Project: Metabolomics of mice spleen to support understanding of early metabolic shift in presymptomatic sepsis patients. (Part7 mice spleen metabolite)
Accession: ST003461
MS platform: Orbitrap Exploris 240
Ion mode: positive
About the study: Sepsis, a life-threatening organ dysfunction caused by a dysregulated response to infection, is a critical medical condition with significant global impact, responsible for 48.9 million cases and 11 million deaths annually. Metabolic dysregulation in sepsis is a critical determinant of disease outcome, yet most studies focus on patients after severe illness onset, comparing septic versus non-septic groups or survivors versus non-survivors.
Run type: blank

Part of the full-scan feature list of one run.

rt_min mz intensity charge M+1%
7.22 207.159 2.2e5 - -
7.22 207.099 1.3e5 - -
7.22 175.133 1.2e5 - -
7.22 195.099 1.0e5 - -
7.22 123.092 7.8e4 - -
7.23 233.115 4.4e5 - -
7.24 101.060 4.0e5 - -
7.24 98.984 2.9e5 - -
7.24 111.092 2.2e5 - -
7.24 235.154 2.0e5 - -
7.24 131.107 1.6e5 - -
7.26 127.015 4.4e5 - -
7.26 181.122 1.5e5 - -
7.26 173.961 1.2e5 - -
7.27 245.100 1.6e5 - -
7.28 93.070 3.9e5 - -
7.28 133.065 3.2e5 - -
7.28 193.122 2.6e5 - -
7.28 142.123 2.6e5 - -
7.28 88.968 1.6e5 - -
7.28 168.138 1.4e5 - -
7.28 199.169 1.4e5 - -
7.29 183.102 4.4e5 - -
7.29 171.102 4.1e5 - -
7.29 123.117 3.4e5 - -
7.29 104.963 2.2e5 - -
7.31 819.383 2.7e5 - -
7.32 195.138 2.8e5 - -
7.32 314.850 2.6e5 - -
7.33 173.117 4.1e5 - -
7.33 109.101 4.0e5 - -
7.33 154.123 3.3e5 - -
7.33 137.096 2.1e5 - -
7.35 213.149 2.5e5 - -
7.37 163.977 2.5e5 - -
7.39 734.470 4.5e5 - -
7.39 792.249 3.2e5 - -
7.41 758.793 3.6e5 - -
7.41 841.334 3.3e5 - -
7.49 887.425 3.5e5 - -
7.50 167.107 3.6e5 - -
7.53 293.196 3.8e5 - -
7.55 161.096 2.0e5 - -
7.58 810.484 2.2e5 - -
7.59 90.977 4.0e5 - -
7.59 315.134 3.7e5 - -
7.60 179.143 2.5e5 - -
7.61 104.963 2.2e5 - -
7.62 225.110 4.1e5 - -
7.62 185.117 3.8e5 - -
7.63 213.149 2.2e5 - -
7.66 137.096 2.4e5 - -
7.67 201.149 3.3e5 - -
7.67 169.122 2.6e5 - -
7.67 381.297 2.4e5 - -
7.67 118.979 1.8e5 - -
7.70 271.190 2.5e5 - -
7.70 353.266 2.4e5 - -
7.70 382.837 2.4e5 - -
7.71 123.080 2.3e5 - -
7.72 235.169 2.7e5 - -
7.73 200.165 3.9e5 - -
7.73 682.291 2.7e5 - -
7.73 84.960 1.9e5 - -
7.75 246.222 3.9e5 - -
7.76 97.101 4.4e5 - -
7.76 203.086 4.4e5 - -
7.76 314.850 3.0e5 - -
7.76 133.101 2.4e5 - -
7.77 151.148 3.4e5 - -
7.77 123.117 2.6e5 - -
7.78 255.158 4.2e5 - -
7.80 241.178 3.5e5 - -
7.80 279.093 3.4e5 - -
7.80 217.143 2.6e5 - -
7.80 123.080 2.5e5 - -
7.81 195.138 2.9e5 - -
7.81 365.303 1.7e5 - -
7.82 269.174 2.1e5 - -
7.83 183.138 2.5e5 - -
7.84 215.164 4.1e5 - -
7.85 201.149 2.9e5 - -
7.86 237.146 4.1e5 - -
7.86 100.076 2.6e5 - -
7.86 185.154 2.3e5 - -
7.87 102.091 3.3e5 - -
7.87 281.174 2.1e5 - -
7.88 782.570 1.8e5 - -
7.89 759.574 3.6e5 - -
7.89 245.100 2.0e5 - -
7.91 207.174 1.8e5 - -
7.92 253.143 1.5e5 - -
7.93 197.154 3.5e5 - -
7.93 210.185 2.7e5 - -
7.93 223.117 1.8e5 - -
7.94 264.193 1.7e5 - -
7.95 242.211 4.4e5 - -
7.95 286.201 1.3e5 - -
7.95 85.065 1.3e5 - -
7.96 119.959 2.8e5 - -
